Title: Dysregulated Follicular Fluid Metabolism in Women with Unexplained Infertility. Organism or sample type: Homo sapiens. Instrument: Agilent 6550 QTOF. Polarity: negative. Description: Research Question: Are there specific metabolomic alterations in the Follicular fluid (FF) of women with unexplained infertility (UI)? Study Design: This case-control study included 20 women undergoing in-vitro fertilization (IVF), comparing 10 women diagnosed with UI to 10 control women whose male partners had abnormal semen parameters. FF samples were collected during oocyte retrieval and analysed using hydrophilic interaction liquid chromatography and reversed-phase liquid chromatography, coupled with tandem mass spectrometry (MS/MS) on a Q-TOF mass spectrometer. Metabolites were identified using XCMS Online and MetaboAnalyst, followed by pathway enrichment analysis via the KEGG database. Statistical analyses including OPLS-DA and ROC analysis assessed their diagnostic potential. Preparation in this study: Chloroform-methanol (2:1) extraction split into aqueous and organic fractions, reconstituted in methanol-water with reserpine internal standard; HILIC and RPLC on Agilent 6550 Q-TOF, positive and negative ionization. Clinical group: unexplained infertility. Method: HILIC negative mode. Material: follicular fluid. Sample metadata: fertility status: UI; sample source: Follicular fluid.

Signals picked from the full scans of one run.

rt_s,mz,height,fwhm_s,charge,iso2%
1014,200.8028,8.4e2,14,-,-
1014,146.0253,7.5e2,41,-,-
1014,285.8158,3.5e2,17,-,-
1018,122.0239,3.0e2,23,-,-
1021,283.2640,7.5e2,159,-,-
1021,265.8490,5.6e2,20,-,-
1024,179.8407,7.1e2,35,-,-
1026,263.8528,7.4e2,29,-,-
1027,442.5600,1.3e3,9,-,-
1027,312.6909,7.2e2,6,-,-
1027,100.9143,5.2e2,7,-,-
1027,450.5494,4.1e2,4,-,-
1027,140.8672,4.0e2,12,-,-
1027,272.8989,3.3e2,15,-,-
1028,257.0693,1.2e3,63,-,-
1028,440.5648,1.2e3,6,-,-
1028,154.9323,1.0e3,10,-,-
1028,138.8695,8.6e2,22,-,-
1028,146.9394,6.9e2,24,-,-
1028,144.9033,6.2e2,7,-,-
1028,198.9238,6.1e2,15,-,-
1028,177.0398,5.5e2,35,-,-
1028,102.9106,5.5e2,6,-,-
1028,114.9379,4.4e2,8,-,-
1028,313.0804,3.6e2,43,-,-
1029,110.9417,9.3e2,17,-,-
1029,112.9393,6.5e2,16,-,-
1029,448.5547,6.4e2,6,-,-
1029,156.9299,6.2e2,14,-,-
1029,194.8871,5.2e2,6,-,-
1029,301.9518,3.2e2,7,-,-
1030,302.7022,6.4e2,6,-,-
1031,158.9101,7.3e2,8,-,-
1031,148.8981,5.3e2,10,-,-
1031,177.8252,4.8e2,20,-,-
1031,123.0077,3.6e2,16,-,-
1032,260.8164,8.2e2,109,-,-
1032,194.8685,6.3e2,13,-,-
1032,141.8688,5.2e2,51,-,-
1036,356.9923,4.1e2,12,-,-
